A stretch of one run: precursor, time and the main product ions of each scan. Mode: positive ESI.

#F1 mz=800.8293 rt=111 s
mz|Int.
280.0968|100.0
281.0987|7.4
283.1051|15.9
345.0750|17.9
363.0862|7.1
410.1544|7.9
410.6560|5.0
540.2111|24.7
540.7146|15.3
541.2127|8.3
605.1898|5.2

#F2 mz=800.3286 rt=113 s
mz|Int.
280.0970|100.0
281.0995|6.7
283.1055|6.9
345.0755|7.4
363.0869|3.8
410.1552|9.3
410.6585|4.6
540.2129|26.0
540.7137|16.6
541.2147|5.3

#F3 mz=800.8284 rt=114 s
mz|Int.
280.0964|100.0
281.0996|7.3
283.1046|11.7
345.0760|5.7
363.0864|3.4
410.1542|11.0
410.6552|4.5
540.2131|26.7
540.7144|17.0
541.2142|8.2

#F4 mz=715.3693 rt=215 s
mz|Int.
84.9593|5.2
249.0903|8.9
267.1010|7.7
285.1118|3.2
295.0972|100.0
296.0993|17.4
313.1073|97.1
314.1101|14.7
331.1178|29.6
332.1212|3.7
505.2316|8.4

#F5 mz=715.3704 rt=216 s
mz|Int.
84.9597|5.4
249.0905|6.2
267.1021|5.4
295.0960|89.5
296.0998|10.1
313.1065|100.0
314.1092|14.4
331.1173|54.5
332.1200|7.4
505.2322|68.1
506.2349|19.6
523.2418|26.0
524.2487|6.6

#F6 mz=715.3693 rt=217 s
mz|Int.
84.9592|3.8
249.0888|4.3
267.1005|5.4
285.1109|5.1
295.0957|100.0
296.0983|12.6
313.1064|95.7
314.1095|13.0
331.1176|56.2
332.1213|8.4
505.2312|72.0
506.2350|16.7
507.2355|3.8
523.2435|21.8
524.2448|4.9

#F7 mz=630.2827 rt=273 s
mz|Int.
264.1017|100.0
265.1046|7.0
386.1617|25.9
386.6629|14.6
387.1625|3.7

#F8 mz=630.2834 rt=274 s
mz|Int.
264.1015|100.0
265.1035|5.6
386.1613|25.1
386.6625|14.2
387.1645|3.6

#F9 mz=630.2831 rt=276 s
mz|Int.
245.1275|3.1
264.1013|100.0
265.1036|5.4
386.1609|29.0
386.6632|13.6
387.1624|3.5
508.2206|3.0

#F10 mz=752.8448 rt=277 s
mz|Int.
264.1013|100.0
265.1043|4.9
386.1614|12.6
386.6623|7.9
508.2214|16.6
508.7220|8.6
509.2238|3.3

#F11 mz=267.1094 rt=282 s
mz|Int.
109.0507|3.3
134.0455|32.1
165.0222|9.6
167.0244|4.9
182.0489|100.0
183.0515|9.6
184.0450|6.5
248.0959|5.3
257.1207|3.7
267.1101|86.4

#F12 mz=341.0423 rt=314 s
mz|Int.
95.0242|9.3
123.0657|29.5
187.0957|5.2
215.0927|10.4
216.0993|6.5
231.0861|11.6
259.0843|7.2
295.0186|6.8
297.0131|6.4
323.0125|23.6
324.0162|7.8
325.0110|46.5
326.0167|8.4
339.0450|48.4
341.0426|100.0

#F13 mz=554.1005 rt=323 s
mz|Int.
110.0709|5.1
235.1188|100.0
236.1220|10.5
262.9555|5.3
277.9801|5.7
319.9894|10.8

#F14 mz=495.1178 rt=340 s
mz|Int.
110.0709|10.8
199.0241|32.8
207.1233|3.7
211.9964|13.2
213.0020|4.5
227.0188|26.0
235.1184|100.0
236.1215|12.5
245.9834|11.2
261.0067|31.2
262.0101|4.6
263.0036|3.2
495.1178|24.8

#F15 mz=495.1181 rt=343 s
mz|Int.
110.0712|6.4
199.0240|20.9
211.9957|9.8
227.0192|13.9
235.1187|100.0
236.1216|11.9
245.9834|7.2
261.0067|24.1
495.1182|8.1

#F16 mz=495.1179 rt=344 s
mz|Int.
110.0712|7.2
199.0244|22.3
211.9956|9.5
213.0017|3.7
227.0196|17.1
235.1185|100.0
236.1216|10.7
245.9833|8.4
261.0070|22.2
495.1180|8.1

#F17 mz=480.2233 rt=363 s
mz|Int.
123.0664|4.9
130.0649|10.7
144.0818|5.6
245.1023|6.6
261.0988|6.6
291.1449|100.0
292.1479|17.3
333.1558|10.2
363.1642|12.4
480.2222|13.4

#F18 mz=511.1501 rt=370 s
mz|Int.
110.0706|6.3
178.1353|5.0
199.0240|20.9
211.9959|10.5
227.0193|16.9
245.9843|6.8
251.1500|100.0
252.1519|14.0
261.0070|30.8
262.0092|5.4
511.1495|12.1

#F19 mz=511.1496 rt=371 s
mz|Int.
86.0954|3.7
110.0705|19.9
166.0594|9.6
178.1329|6.7
199.0249|40.9
211.9956|16.0
213.0026|6.0
223.1544|8.3
227.0191|26.7
228.0228|4.2
245.9838|11.3
251.1501|100.0
252.1521|14.3
261.0073|44.0
262.0098|5.0
511.1478|8.9

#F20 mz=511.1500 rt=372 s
mz|Int.
110.0709|15.8
166.0603|6.7
178.1349|5.3
199.0239|30.5
211.9952|12.9
213.0042|5.3
223.1544|8.8
227.0194|29.6
245.9827|9.9
251.1500|100.0
252.1528|9.1
261.0070|42.6
262.0110|4.7
511.1501|14.9

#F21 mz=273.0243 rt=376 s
mz|Int.
177.0546|10.0
179.0169|10.4
179.9933|15.0
189.0542|67.5
203.0189|11.6
207.9880|18.8
208.0178|9.8
208.9958|11.5
211.0121|28.2
221.0262|24.5
222.0336|35.1
223.0120|61.7
240.9675|19.4
255.0140|100.0
255.9914|45.0
256.0158|19.7
257.0087|11.9
273.0244|18.0

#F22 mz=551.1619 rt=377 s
mz|Int.
197.0264|4.8
198.0332|4.1
227.9895|3.5
243.0136|5.4
246.0011|12.6
261.0244|73.8
262.0272|8.4
291.1449|100.0
292.1483|14.1
549.1304|5.2
551.1627|22.4

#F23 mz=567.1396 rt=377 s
mz|Int.
243.9685|34.7
258.9904|8.2
277.0017|49.6
278.0071|5.8
278.9989|5.0
291.1452|100.0
292.1474|15.9
295.0069|62.8
295.9849|24.2
567.1392|49.6

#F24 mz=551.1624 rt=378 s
mz|Int.
123.0652|4.0
198.0351|6.2
246.0024|10.1
261.0251|69.8
262.0271|8.0
263.0202|4.7
291.1447|100.0
292.1476|14.3
549.1309|8.2
551.1606|29.8

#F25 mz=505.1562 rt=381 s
mz|Int.
123.0663|12.1
181.0325|5.9
215.0190|14.1
245.1033|5.6
261.0981|5.5
291.1454|100.0
292.1478|14.6
503.1412|7.6
505.1565|10.0

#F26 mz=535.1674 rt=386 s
mz|Int.
123.0661|7.0
181.0855|5.8
183.0473|40.9
211.0417|7.3
245.0296|51.3
246.0310|5.3
291.1447|100.0
292.1466|15.4
535.1671|18.4

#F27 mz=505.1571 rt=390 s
mz|Int.
123.0661|9.2
181.0315|7.4
215.0191|11.5
245.1026|3.1
261.0980|3.7
291.1447|100.0
292.1480|14.7
505.1559|6.7

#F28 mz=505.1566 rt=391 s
mz|Int.
123.0662|10.9
181.0312|8.5
215.0191|12.8
245.1031|3.8
261.0979|4.9
275.1133|3.8
291.1447|100.0
292.1476|15.2
505.1561|5.3

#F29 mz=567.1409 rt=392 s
mz|Int.
120.0808|5.9
123.0661|6.9
210.9879|3.5
243.9676|33.8
244.9718|5.2
245.9653|4.0
258.9996|9.4
261.9778|5.4
277.0019|52.5
278.0053|6.8
278.9979|5.2
291.1448|100.0
292.1478|12.6
295.1436|7.3
295.9839|9.1
567.1405|51.7

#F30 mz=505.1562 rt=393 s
mz|Int.
123.0664|10.0
181.0316|9.1
215.0190|12.7
230.1161|3.2
245.1030|3.8
261.0981|4.6
275.1138|3.6
291.1447|100.0
292.1478|15.1
505.1555|5.7

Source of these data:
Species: Burkholderia
Instrument: impact
Preparation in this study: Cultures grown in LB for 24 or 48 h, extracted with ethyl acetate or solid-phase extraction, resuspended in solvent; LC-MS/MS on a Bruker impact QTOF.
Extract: ethyl acetate
Strain: Burkholderia cenocepacia J2315
Medium: LB
Time: 24 h
Data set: Burkholderia trimethoprim LB
Tags: Burkholderia, Trimethoprim
Repository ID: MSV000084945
